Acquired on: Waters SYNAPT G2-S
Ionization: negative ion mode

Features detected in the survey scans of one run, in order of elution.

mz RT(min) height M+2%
439.160 3.71 6.1e2 -
421.161 3.71 5.6e2 -
449.205 3.71 5.6e2 -
331.175 3.71 4.3e2 -
187.007 3.73 3.9e3 -
650.151 3.73 1.5e3 -
336.148 3.73 1.4e3 -
319.139 3.73 1.3e3 -
672.133 3.73 1.0e3 -
311.147 3.73 9.0e2 -
331.139 3.73 7.2e2 -
489.104 3.73 6.3e2 -
595.130 3.73 5.2e2 -
246.991 3.73 4.2e2 -
405.213 3.73 3.6e2 -
301.056 3.73 3.3e2 -
213.112 3.73 2.4e2 -
351.017 3.73 2.2e2 -
658.178 3.75 4.2e3 -
409.140 3.75 3.6e3 -
879.216 3.75 1.7e3 -
577.120 3.75 1.1e3 -
131.050 3.75 7.6e2 -
885.233 3.75 7.0e2 -
191.019 3.75 6.7e2 -
344.117 3.75 6.5e2 -
463.059 3.75 6.0e2 -
443.192 3.75 5.6e2 -
362.164 3.75 5.6e2 -
232.976 3.75 5.6e2 -
351.094 3.75 5.4e2 -
111.008 3.75 5.0e2 -
464.068 3.75 4.5e2 -
299.149 3.75 4.3e2 -
429.177 3.75 4.0e2 -
473.071 3.75 4.0e2 -
147.045 3.75 3.9e2 -
189.128 3.75 3.6e2 -
266.106 3.75 3.1e2 -
527.037 3.75 3.1e2 -
204.527 3.75 3.0e2 -
320.935 3.75 2.8e2 -
674.149 3.76 3.8e3 -
303.991 3.76 2.2e3 -
327.108 3.76 1.3e3 -
895.190 3.76 1.3e3 -
405.177 3.76 1.0e3 -
616.276 3.76 9.9e2 -
493.171 3.76 8.5e2 -
901.204 3.76 6.1e2 -
270.008 3.76 4.7e2 -
669.137 3.76 4.1e2 -
676.155 3.76 3.6e2 -
595.297 3.76 2.4e2 -
271.061 3.78 4.1e3 -
383.171 3.78 3.9e3 -
379.212 3.78 3.6e3 -
193.035 3.78 3.2e3 -
547.145 3.78 3.0e3 -
522.184 3.78 1.9e3 -
285.170 3.78 1.2e3 -
271.119 3.78 9.2e2 -
469.075 3.78 9.1e2 -
307.133 3.78 8.8e2 -
204.998 3.78 8.2e2 -
367.212 3.78 7.0e2 -
227.128 3.78 6.4e2 -
690.120 3.78 5.8e2 -
313.093 3.78 4.6e2 -
415.157 3.78 3.3e2 -
381.159 3.78 3.3e2 -
432.197 3.78 2.8e2 -
337.151 3.78 2.5e2 -
227.037 3.78 2.4e2 -
292.119 3.78 2.2e2 -
644.176 3.80 3.7e3 -
272.055 3.80 1.4e3 -
204.005 3.80 1.2e3 -
887.201 3.80 1.1e3 -
801.298 3.80 5.9e2 -
269.140 3.80 4.8e2 -
369.161 3.80 4.0e2 -
364.996 3.80 3.0e2 -
288.019 3.80 2.9e2 -
315.182 3.80 2.6e2 -
865.218 3.82 2.3e3 -
658.158 3.82 1.0e3 -
425.144 3.82 6.1e2 -
403.160 3.82 4.8e2 -
253.145 3.82 4.3e2 -
489.142 3.82 3.7e2 -
241.108 3.82 3.4e2 -
103.003 3.82 3.0e2 -
485.106 3.83 3.0e3 -
243.123 3.83 2.2e3 -
501.072 3.83 1.2e3 -
873.205 3.83 1.0e3 -
447.156 3.83 7.7e2 -
893.898 3.83 5.7e2 -
549.257 3.83 5.2e2 -
